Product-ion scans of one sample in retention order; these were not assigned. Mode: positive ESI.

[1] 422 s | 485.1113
120.091 | 253;
126.025 | 465;
159.113 | 226;
184.076 | 1187;
223.066 | 517;
224.063 | 469;
225.042 | 804;
225.073 | 401;
226.051 | 567;
227.037 | 1249;
228.041 | 417;
229.022 | 248;
263.054 | 317;
299.053 | 649;
300.057 | 369;
301.055 | 1050;
302.058 | 720;
310.313 | 335;
341.304 | 1606;
342.309 | 1094;
357.768 | 217;
485.110 | 10000

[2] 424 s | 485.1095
111.119 | 460;
124.985 | 451;
147.113 | 464;
175.144 | 490;
184.074 | 3376;
223.060 | 558;
224.072 | 596;
225.041 | 1082;
226.050 | 1073;
227.002 | 477;
227.042 | 1648;
228.027 | 515;
299.054 | 758;
300.047 | 844;
301.058 | 1044;
302.057 | 558;
310.315 | 486;
341.224 | 630;
341.306 | 3301;
342.288 | 477;
343.304 | 473;
485.116 | 10000

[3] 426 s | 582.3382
126.056 | 2683;
144.066 | 10000;
145.069 | 850;
184.078 | 445;
341.306 | 1115;
342.306 | 343

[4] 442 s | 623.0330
125.993 | 562;
184.071 | 961;
287.951 | 548;
291.937 | 723;
331.949 | 1386;
333.952 | 579;
351.962 | 809;
352.947 | 561;
393.972 | 2320;
413.978 | 1796;
415.974 | 1515;
455.983 | 1479;
457.983 | 741;
475.994 | 2305;
477.991 | 3756;
478.973 | 741;
539.898 | 836;
540.006 | 10000;
541.012 | 1419;
557.938 | 589;
558.016 | 2689;
623.033 | 8856

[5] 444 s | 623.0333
125.993 | 669;
184.077 | 1141;
289.934 | 1141;
290.920 | 640;
291.938 | 659;
331.948 | 1676;
351.957 | 1144;
353.953 | 669;
393.969 | 2394;
413.974 | 1417;
415.971 | 1846;
416.959 | 662;
455.982 | 2442;
457.990 | 630;
475.990 | 2841;
477.986 | 4076;
478.974 | 796;
539.899 | 592;
540.004 | 9533;
541.014 | 1024;
558.018 | 3210;
623.033 | 10000

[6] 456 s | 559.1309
184.065 | 193;
223.064 | 228;
224.067 | 235;
225.044 | 354;
226.045 | 356;
227.009 | 110;
227.042 | 533;
264.268 | 103;
285.016 | 203;
287.012 | 197;
288.003 | 149;
299.064 | 298;
300.061 | 142;
301.027 | 145;
301.062 | 542;
302.069 | 166;
303.016 | 186;
305.022 | 136;
356.054 | 124;
357.065 | 454;
358.065 | 164;
559.130 | 10000

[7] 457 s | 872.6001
184.074 | 10000;
185.078 | 599;
689.537 | 8228;
690.449 | 347;
690.538 | 3201;
691.538 | 817;
692.523 | 306;
812.462 | 307;
813.525 | 6421;
814.526 | 2026;
815.517 | 644;
870.601 | 334;
872.601 | 3696

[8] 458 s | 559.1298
150.035 | 263;
167.061 | 292;
184.071 | 643;
204.074 | 372;
224.068 | 280;
225.043 | 563;
226.039 | 492;
227.035 | 646;
247.088 | 306;
286.978 | 292;
287.015 | 320;
299.057 | 518;
300.052 | 563;
301.057 | 400;
303.025 | 552;
305.019 | 372;
356.059 | 317;
357.064 | 295;
358.075 | 366;
478.329 | 283;
557.387 | 323;
559.133 | 10000

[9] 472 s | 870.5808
184.074 | 10000;
185.079 | 723;
687.517 | 2522;
688.439 | 302;
688.523 | 947;
689.537 | 2058;
690.473 | 314;
690.535 | 1053;
811.510 | 1393;
812.504 | 790;
813.516 | 1617;
814.531 | 576;
870.578 | 1028

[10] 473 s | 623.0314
184.073 | 815;
250.919 | 722;
289.949 | 787;
331.949 | 1021;
333.948 | 970;
351.943 | 900;
373.966 | 1128;
393.972 | 1732;
395.967 | 708;
413.978 | 1790;
415.973 | 2067;
433.978 | 685;
455.985 | 2022;
457.987 | 702;
475.992 | 2806;
477.950 | 1354;
477.990 | 3747;
478.983 | 739;
540.008 | 10000;
541.013 | 1656;
558.016 | 4561;
623.029 | 8287

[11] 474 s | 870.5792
184.074 | 10000;
185.074 | 501;
687.472 | 632;
687.517 | 1228;
688.521 | 468;
689.538 | 1244;
690.533 | 460;
811.518 | 868;
812.517 | 560;
813.476 | 440;
813.527 | 1068;
870.588 | 511

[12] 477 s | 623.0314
184.074 | 693;
287.949 | 858;
289.940 | 814;
291.938 | 646;
331.946 | 1444;
351.958 | 883;
353.953 | 690;
393.968 | 2442;
395.977 | 820;
413.979 | 1386;
415.972 | 1587;
455.985 | 2247;
457.945 | 787;
457.977 | 1125;
475.994 | 2324;
477.988 | 4499;
494.000 | 641;
540.008 | 10000;
541.006 | 1094;
558.012 | 3512;
559.022 | 888;
623.034 | 9866

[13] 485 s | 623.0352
125.992 | 688;
289.941 | 885;
290.934 | 646;
331.953 | 1356;
333.955 | 558;
351.959 | 1281;
352.946 | 531;
373.955 | 516;
393.972 | 1894;
413.968 | 1621;
415.969 | 1301;
455.990 | 1790;
457.985 | 611;
475.939 | 548;
475.988 | 2405;
476.985 | 446;
477.990 | 3446;
478.998 | 484;
540.005 | 10000;
541.008 | 1349;
558.018 | 3296;
623.031 | 6177

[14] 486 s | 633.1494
184.075 | 151;
223.064 | 214;
224.064 | 293;
225.055 | 309;
285.007 | 312;
286.005 | 154;
287.010 | 226;
299.061 | 296;
300.051 | 185;
301.054 | 218;
303.023 | 120;
305.003 | 113;
355.067 | 306;
356.069 | 256;
357.066 | 523;
358.067 | 190;
359.028 | 140;
359.066 | 139;
360.016 | 105;
361.021 | 204;
373.082 | 105;
633.148 | 10000

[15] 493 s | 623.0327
125.992 | 675;
289.939 | 984;
291.942 | 833;
311.953 | 675;
329.963 | 777;
331.954 | 1386;
353.950 | 946;
393.973 | 2040;
413.979 | 1266;
414.966 | 661;
415.969 | 1460;
455.987 | 1730;
457.981 | 1343;
475.987 | 2209;
477.932 | 879;
477.988 | 3566;
478.989 | 774;
539.901 | 731;
540.006 | 8212;
541.007 | 1596;
558.012 | 3035;
623.036 | 10000

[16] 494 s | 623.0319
245.934 | 1077;
247.927 | 638;
289.939 | 655;
329.962 | 707;
331.954 | 2455;
351.959 | 1801;
353.952 | 878;
373.950 | 732;
393.966 | 3324;
413.979 | 1376;
415.970 | 2202;
455.985 | 3348;
457.988 | 1077;
475.999 | 2603;
477.989 | 4146;
478.974 | 857;
539.900 | 836;
540.007 | 10000;
540.971 | 631;
541.013 | 850;
558.021 | 4471;
623.028 | 8210

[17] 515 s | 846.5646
146.981 | 420;
184.073 | 10000;
185.072 | 617;
661.486 | 373;
663.490 | 3054;
664.503 | 1328;
665.508 | 543;
785.478 | 424;
787.496 | 1423;
846.555 | 765

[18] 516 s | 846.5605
146.980 | 450;
184.074 | 10000;
185.079 | 545;
186.080 | 312;
661.476 | 593;
663.495 | 2742;
664.498 | 1539;
665.502 | 356;
787.484 | 1262;
788.496 | 576;
789.501 | 361;
846.562 | 588

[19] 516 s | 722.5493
115.072 | 55;
146.986 | 62;
184.036 | 122;
184.074 | 1675;
185.035 | 54;
185.079 | 94;
186.082 | 58;
203.052 | 56;
213.166 | 53;
284.293 | 58;
310.304 | 57;
542.501 | 102;
544.505 | 61;
560.471 | 137;
560.497 | 131;
583.463 | 98;
584.451 | 76;
584.490 | 65;
719.544 | 58;
722.552 | 10000

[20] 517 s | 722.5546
146.986 | 62;
183.980 | 56;
184.074 | 1436;
185.082 | 218;
203.056 | 185;
282.277 | 78;
542.496 | 81;
585.482 | 113;
719.571 | 58;
722.553 | 10000

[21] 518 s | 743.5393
95.088 | 753;
109.101 | 532;
121.097 | 657;
163.148 | 571;
184.040 | 1095;
184.072 | 10000;
185.083 | 785;
189.169 | 446;
261.221 | 521;
304.252 | 553;
317.246 | 1099;
335.256 | 913;
339.294 | 503;
341.304 | 1152;
598.487 | 439;
599.499 | 1092;
600.504 | 460;
601.515 | 5093;
602.526 | 2515;
603.522 | 635;
605.540 | 1170;
740.525 | 485

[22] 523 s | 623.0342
125.996 | 611;
269.940 | 425;
287.945 | 481;
289.947 | 601;
329.955 | 540;
331.954 | 864;
351.953 | 1119;
393.974 | 2003;
395.965 | 457;
413.976 | 1585;
414.963 | 405;
415.977 | 1462;
455.992 | 2195;
457.984 | 703;
475.996 | 2333;
477.928 | 445;
477.994 | 2881;
540.005 | 10000;
541.011 | 816;
558.012 | 2664;
559.005 | 403;
623.034 | 7003

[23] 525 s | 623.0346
125.996 | 982;
289.943 | 1042;
290.927 | 745;
291.941 | 934;
329.956 | 813;
331.951 | 2129;
349.963 | 845;
351.952 | 1493;
353.955 | 1010;
393.970 | 3255;
413.983 | 2192;
415.974 | 2068;
416.964 | 1260;
455.981 | 2790;
457.991 | 1569;
475.984 | 2399;
477.993 | 4905;
478.985 | 922;
540.001 | 9511;
541.011 | 1980;
558.018 | 3541;
623.031 | 10000

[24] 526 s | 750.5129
145.102 | 324;
184.034 | 865;
184.074 | 10000;
185.074 | 779;
570.527 | 379;
606.570 | 417;
609.399 | 389;
609.484 | 2007;
610.496 | 1230;
748.560 | 638

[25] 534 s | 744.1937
167.055 | 6265;
168.054 | 938;
184.073 | 3887;
221.086 | 1071;
225.045 | 2529;
239.096 | 3042;
264.262 | 2427;
281.056 | 839;
285.011 | 1124;
299.059 | 10000;
300.064 | 3989;
301.056 | 2754;
303.021 | 1459;
343.010 | 988;
344.974 | 2397;
346.971 | 980;
355.060 | 1562;
359.026 | 4854;
360.029 | 2191;
361.034 | 2046;
415.038 | 1583;
417.039 | 955

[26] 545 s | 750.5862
105.073 | 307;
163.998 | 322;
184.074 | 2959;
185.078 | 311;
226.962 | 464;
227.175 | 303;
255.199 | 401;
494.971 | 277;
544.270 | 277;
570.513 | 258;
607.479 | 404;
608.462 | 318;
609.496 | 404;
691.429 | 367;
750.589 | 10000

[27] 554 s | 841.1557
184.074 | 10000;
185.079 | 770;
599.485 | 477;
625.531 | 431;
655.472 | 360;
658.505 | 367;
661.468 | 353;
781.493 | 339;
783.580 | 311;
784.487 | 742;
838.600 | 300;
841.165 | 2668

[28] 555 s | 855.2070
184.075 | 87;
223.065 | 67;
299.061 | 82;
355.069 | 159;
356.067 | 128;
357.061 | 81;
358.066 | 56;
359.032 | 111;
360.029 | 56;
361.021 | 60;
371.094 | 52;
373.089 | 66;
430.095 | 56;
431.083 | 62;
855.208 | 10000

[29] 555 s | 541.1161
149.037 | 96;
167.042 | 180;
168.057 | 227;
169.043 | 117;
282.043 | 98;
299.060 | 153;
301.056 | 157;
302.061 | 114;
311.293 | 137;
357.044 | 95;
541.119 | 10000

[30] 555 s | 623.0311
204.970 | 671;
285.939 | 837;
289.937 | 635;
311.954 | 748;
331.948 | 1300;
351.939 | 813;
353.953 | 659;
393.970 | 1733;
413.980 | 1555;
415.953 | 783;
415.977 | 1003;
455.994 | 1549;
475.978 | 1644;
477.930 | 908;
477.984 | 2285;
539.886 | 819;
539.931 | 1810;
540.005 | 10000;
541.007 | 1211;
557.863 | 659;
558.023 | 2315;
623.039 | 8000

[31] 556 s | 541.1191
167.053 | 194;
169.056 | 97;
225.037 | 120;
265.282 | 97;
283.260 | 150;
299.062 | 259;
300.051 | 124;
301.062 | 273;
344.970 | 114;
346.973 | 100;
541.117 | 10000

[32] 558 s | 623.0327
269.942 | 1659;
269.981 | 958;
291.937 | 1449;
331.950 | 1440;
336.951 | 1148;
349.958 | 985;
351.957 | 2060;
352.939 | 1249;
393.965 | 2187;
395.969 | 994;
415.959 | 2643;
455.990 | 3838;
457.983 | 1605;
475.923 | 857;
475.994 | 2360;
477.986 | 3592;
539.897 | 1422;
540.007 | 10000;
540.995 | 1176;
557.994 | 3528;
560.021 | 966;
623.033 | 6237

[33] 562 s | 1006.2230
297.080 | 369;
300.057 | 388;
355.041 | 336;
449.133 | 355;
560.495 | 345;
746.470 | 383;
782.564 | 331;
833.608 | 317;
844.138 | 383;
1006.222 | 10000

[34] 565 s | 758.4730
120.956 | 377;
146.984 | 485;
164.008 | 1531;
167.982 | 847;
184.074 | 10000;
185.053 | 377;
185.086 | 425;
185.987 | 467;
223.063 | 332;
294.937 | 504;
301.211 | 508;
324.210 | 332;
437.166 | 474;
437.207 | 746;
480.240 | 388;
502.227 | 340;
599.469 | 385;
619.472 | 522;
621.468 | 1329;
715.370 | 343;
716.433 | 336

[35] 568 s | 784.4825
120.971 | 582;
145.999 | 485;
146.979 | 860;
164.006 | 1582;
184.074 | 10000;
185.076 | 602;
325.220 | 490;
415.210 | 380;
439.215 | 396;
504.239 | 446;
577.487 | 584;
599.463 | 388;
599.497 | 347;
613.475 | 383;
623.511 | 694;
645.480 | 1781;
646.411 | 490;
646.487 | 923;
723.497 | 345;
743.467 | 1120;
782.451 | 352;
784.488 | 2347

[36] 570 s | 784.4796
120.969 | 850;
145.996 | 530;
146.981 | 1176;
164.009 | 3394;
167.981 | 435;
184.073 | 10000;
185.989 | 600;
439.210 | 352;
504.245 | 440;
577.510 | 405;
599.488 | 642;
600.504 | 448;
623.451 | 709;
623.510 | 821;
645.484 | 2656;
646.485 | 1141;
723.461 | 395;
724.486 | 352;
743.445 | 1229;
744.464 | 370;
782.492 | 645;
784.486 | 2140

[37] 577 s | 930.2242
167.055 | 160;
225.048 | 159;
285.014 | 222;
299.066 | 491;
300.057 | 170;
301.059 | 266;
355.058 | 534;
356.067 | 181;
357.068 | 418;
358.059 | 225;
359.033 | 288;
360.027 | 237;
361.021 | 180;
371.086 | 184;
373.057 | 194;
373.092 | 390;
429.070 | 153;
429.097 | 187;
431.075 | 164;
758.478 | 180;
808.487 | 234;
930.225 | 10000

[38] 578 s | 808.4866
146.983 | 2747;
167.959 | 1006;
167.982 | 2180;
184.072 | 3992;
185.990 | 773;
373.206 | 1049;
374.216 | 712;
415.213 | 720;
437.193 | 530;
480.244 | 698;
481.244 | 530;
487.225 | 1904;
488.219 | 562;
552.243 | 1486;
553.248 | 659;
625.500 | 1107;
626.483 | 526;
626.527 | 820;
749.507 | 655;
750.505 | 490;
765.428 | 784;
808.487 | 10000

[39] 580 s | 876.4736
146.983 | 631;
167.980 | 1011;
200.946 | 547;
373.166 | 598;
373.215 | 676;
415.213 | 609;
442.224 | 424;
448.212 | 419;
480.243 | 648;
487.224 | 592;
504.256 | 430;
530.245 | 453;
625.509 | 883;
749.502 | 682;
765.447 | 737;
808.331 | 698;
808.494 | 10000;
808.585 | 1346;
809.489 | 5312;
809.600 | 978;
810.459 | 1011;
810.501 | 1592

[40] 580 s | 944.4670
135.000 | 560;
146.983 | 1078;
158.967 | 868;
226.950 | 665;
270.968 | 665;
300.059 | 551;
337.116 | 551;
342.038 | 600;
374.238 | 624;
481.241 | 698;
625.524 | 568;
808.374 | 2052;
808.483 | 10000;
808.598 | 1144;
809.256 | 981;
809.379 | 860;
809.467 | 4468;
809.503 | 4146;
810.410 | 795;
810.492 | 2150;
812.500 | 632

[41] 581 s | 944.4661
146.979 | 526;
167.975 | 748;
185.976 | 417;
299.002 | 417;
336.815 | 400;
351.263 | 486;
373.201 | 428;
447.337 | 480;
480.254 | 554;
509.258 | 417;
552.259 | 731;
639.493 | 577;
750.533 | 411;
808.489 | 10000;
809.423 | 903;
809.494 | 3994;
809.584 | 943;
810.508 | 1566;
810.568 | 520;
811.443 | 411;
876.524 | 406;
878.509 | 417

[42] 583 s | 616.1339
169.051 | 1927;
239.098 | 2735;
240.092 | 2181;
241.093 | 1996;
286.006 | 2583;
286.998 | 1811;
288.006 | 1523;
299.039 | 1176;
299.064 | 1223;
300.061 | 2677;
301.054 | 4073;
302.055 | 1869;
303.030 | 2353;
355.051 | 1027;
356.069 | 3207;
357.064 | 2942;
358.053 | 2630;
359.081 | 1142;
376.072 | 1534;
418.036 | 1581;
422.978 | 1234;
616.139 | 10000

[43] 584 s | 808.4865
124.938 | 369;
146.982 | 1003;
167.980 | 2170;
184.072 | 2223;
185.989 | 851;
301.193 | 333;
373.214 | 1243;
415.217 | 984;
480.191 | 319;
480.251 | 818;
487.220 | 1377;
487.275 | 311;
552.237 | 1237;
553.240 | 383;
603.530 | 361;
625.511 | 1034;
626.501 | 454;
685.452 | 347;
749.512 | 599;
750.515 | 392;
765.436 | 295;
808.487 | 10000

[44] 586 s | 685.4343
685.435 | 10000

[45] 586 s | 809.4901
124.943 | 919;
146.984 | 3781;
167.982 | 3732;
184.070 | 3833;
185.989 | 2913;
301.204 | 1189;
373.212 | 3873;
415.214 | 1689;
437.177 | 655;
480.241 | 1989;
487.223 | 2859;
488.166 | 700;
488.228 | 874;
552.241 | 3297;
553.242 | 685;
603.533 | 1494;
625.512 | 1419;
626.529 | 1089;
685.439 | 1778;
686.437 | 705;
749.492 | 1229;
809.491 | 10000

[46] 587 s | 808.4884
124.936 | 387;
146.983 | 914;
167.978 | 2839;
184.074 | 1783;
185.990 | 1774;
216.922 | 344;
226.954 | 323;
301.212 | 1145;
373.206 | 1250;
415.216 | 723;
480.245 | 1121;
487.227 | 1028;
488.213 | 549;
509.194 | 432;
552.245 | 1399;
553.250 | 362;
615.504 | 512;
625.525 | 740;
626.530 | 542;
685.455 | 362;
749.515 | 596;
808.489 | 10000

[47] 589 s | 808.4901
146.986 | 964;
167.983 | 2208;
184.074 | 1775;
185.988 | 1209;
216.922 | 887;
301.215 | 549;
373.212 | 1562;
374.214 | 398;
415.215 | 549;
480.245 | 1026;
487.223 | 1951;
488.176 | 371;
509.179 | 462;
530.270 | 383;
552.247 | 1102;
553.249 | 534;
603.541 | 660;
625.517 | 986;
626.522 | 373;
749.505 | 386;
765.469 | 398;
808.486 | 10000

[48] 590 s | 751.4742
146.982 | 745;
184.071 | 1980;
185.078 | 529;
226.953 | 1021;
310.319 | 514;
585.346 | 514;
615.494 | 10000;
616.417 | 952;
616.498 | 3599;
617.510 | 1389;
685.395 | 844;
685.440 | 1520;
686.450 | 537

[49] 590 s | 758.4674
120.968 | 1500;
133.097 | 573;
164.013 | 2153;
167.982 | 1200;
184.034 | 673;
184.072 | 10000;
185.087 | 880;
226.951 | 833;
287.038 | 573;
415.226 | 573;
437.205 | 693;
439.212 | 913;
459.201 | 567;
502.241 | 800;
589.482 | 780;
599.500 | 906;
619.481 | 773;
621.397 | 573;
621.477 | 1354;
719.463 | 646;
756.582 | 593;
758.470 | 5151

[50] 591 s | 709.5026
204.035 | 560;
226.939 | 704;
292.174 | 560;
301.212 | 608;
383.033 | 560;
495.209 | 880;
495.269 | 920;
551.331 | 1536;
607.402 | 1888;
608.371 | 544;
641.391 | 696;
641.509 | 10000;
642.408 | 696;
642.510 | 4456;
643.514 | 2336

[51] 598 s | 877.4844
146.975 | 460;
167.980 | 1241;
185.991 | 646;
200.947 | 437;
216.881 | 404;
301.209 | 442;
373.202 | 572;
480.239 | 614;
552.243 | 456;
625.502 | 404;
626.526 | 400;
641.511 | 404;
808.286 | 995;
808.328 | 1176;
808.487 | 10000;
808.575 | 762;
808.615 | 660;
809.339 | 423;
809.414 | 1697;
809.487 | 4719;
809.577 | 586;
810.501 | 1766

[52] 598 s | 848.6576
140.069 | 339;
184.075 | 815;
226.950 | 653;
579.515 | 334;
599.528 | 344;
615.492 | 496;
623.353 | 339;
623.501 | 717;
641.497 | 334;
663.512 | 373;
684.363 | 353;
686.436 | 383;
782.241 | 334;
782.477 | 388;
782.560 | 437;
784.481 | 1124;
787.478 | 525;
846.602 | 339;
848.659 | 10000

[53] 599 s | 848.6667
146.983 | 6196;
188.100 | 2810;
226.944 | 4381;
270.979 | 2974;
446.262 | 3057;
448.307 | 2769;
484.327 | 2769;
485.328 | 3347;
600.477 | 2810;
665.482 | 4091;
665.527 | 3181;
668.512 | 2810;
776.561 | 2769;
782.452 | 3924;
782.563 | 5619;
784.481 | 10000;
785.486 | 3057;
808.492 | 2850;
846.558 | 2974

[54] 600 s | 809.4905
142.949 | 606;
146.985 | 2233;
167.979 | 3279;
184.073 | 2725;
185.078 | 650;
185.988 | 3166;
226.021 | 541;
301.203 | 796;
373.209 | 2799;
374.209 | 642;
415.221 | 1611;
480.251 | 1950;
487.225 | 2645;
488.228 | 852;
509.216 | 566;
552.247 | 3513;
553.254 | 917;
603.541 | 695;
625.504 | 1191;
749.489 | 759;
766.427 | 549;
809.491 | 10000

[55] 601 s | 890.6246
117.094 | 474;
158.964 | 527;
162.035 | 491;
176.135 | 426;
186.001 | 551;
216.925 | 598;
226.954 | 953;
227.952 | 486;
317.174 | 634;
317.206 | 888;
639.463 | 622;
758.427 | 568;
758.484 | 1812;
759.456 | 669;
763.489 | 829;
808.366 | 533;
808.476 | 645;
822.642 | 10000;
823.647 | 5151;
824.492 | 438;
824.610 | 947;
824.655 | 1948

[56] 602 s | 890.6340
95.086 | 519;
158.971 | 646;
165.015 | 545;
226.943 | 1931;
317.195 | 475;
635.480 | 741;
636.430 | 475;
637.467 | 475;
639.455 | 450;
639.509 | 836;
640.474 | 659;
758.417 | 640;
758.465 | 1071;
808.487 | 1438;
809.486 | 513;
822.427 | 621;
822.643 | 10000;
823.464 | 488;
823.556 | 1355;
823.653 | 6030;
824.504 | 513;
824.644 | 2046

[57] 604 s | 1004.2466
167.055 | 357;
223.064 | 503;
226.952 | 415;
285.002 | 350;
299.062 | 555;
301.059 | 353;
355.066 | 1562;
356.064 | 522;
357.052 | 771;
359.019 | 723;
360.030 | 551;
361.025 | 726;
371.109 | 1200;
372.055 | 402;
372.106 | 370;
374.079 | 541;
431.099 | 555;
446.123 | 464;
808.439 | 551;
808.498 | 1064;
809.488 | 840;
1004.250 | 10000

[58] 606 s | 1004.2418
226.952 | 375;
299.060 | 998;
301.057 | 629;
355.028 | 391;
355.063 | 1073;
356.065 | 567;
357.066 | 1413;
359.020 | 559;
360.031 | 542;
361.032 | 791;
371.084 | 531;
372.107 | 559;
373.067 | 489;
374.080 | 796;
417.046 | 422;
430.087 | 361;
431.079 | 475;
432.083 | 455;
808.404 | 341;
808.466 | 1103;
808.503 | 1394;
1004.238 | 10000

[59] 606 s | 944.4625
185.999 | 872;
216.918 | 969;
226.953 | 1099;
347.124 | 591;
415.210 | 625;
487.226 | 1113;
552.202 | 625;
552.241 | 680;
765.426 | 474;
808.281 | 776;
808.322 | 1627;
808.371 | 1669;
808.479 | 10000;
808.584 | 1538;
809.348 | 529;
809.492 | 5034;
809.589 | 1051;
810.455 | 872;
810.493 | 1024;
811.517 | 611;
822.560 | 893;
941.692 | 508

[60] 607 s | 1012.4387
167.982 | 641;
216.931 | 853;
217.077 | 555;
226.954 | 1893;
389.084 | 563;
440.042 | 548;
807.516 | 704;
808.344 | 649;
808.482 | 10000;
808.612 | 1025;
809.498 | 4663;
810.372 | 602;
810.504 | 1221;
811.492 | 673;
1008.167 | 665;
1008.254 | 1260;
1010.259 | 743

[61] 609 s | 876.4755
135.124 | 328;
146.973 | 722;
167.986 | 546;
301.193 | 367;
373.215 | 435;
397.932 | 309;
480.236 | 615;
552.258 | 321;
625.486 | 401;
747.501 | 348;
749.506 | 558;
758.449 | 352;
806.620 | 397;
808.263 | 378;
808.312 | 328;
808.356 | 573;
808.485 | 10000;
808.586 | 542;
809.354 | 641;
809.485 | 3835;
809.597 | 340;
810.486 | 1069

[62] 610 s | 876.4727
167.975 | 539;
216.925 | 776;
373.196 | 1342;
374.220 | 665;
447.290 | 607;
488.233 | 539;
552.243 | 660;
625.525 | 703;
806.592 | 1294;
806.640 | 1272;
807.656 | 687;
808.209 | 581;
808.342 | 760;
808.484 | 10000;
808.559 | 972;
808.617 | 602;
809.219 | 591;
809.401 | 1315;
809.485 | 5312;
809.589 | 687;
810.449 | 892;
810.490 | 818

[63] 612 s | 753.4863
124.924 | 529;
158.969 | 1550;
167.972 | 875;
184.045 | 729;
184.073 | 2302;
437.186 | 629;
490.001 | 583;
615.496 | 606;
617.330 | 629;
617.390 | 767;
617.433 | 1543;
617.509 | 10000;
618.517 | 3054;
619.524 | 1274;
620.535 | 599;
684.572 | 1159;
686.594 | 553

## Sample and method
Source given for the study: animalia
Mass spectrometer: maXis
Preparation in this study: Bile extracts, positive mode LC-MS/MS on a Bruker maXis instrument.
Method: positive mode LC-MS/MS, maXis
Material: bile
Data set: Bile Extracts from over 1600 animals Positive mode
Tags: Bile Acids, Animals, Bile Salts
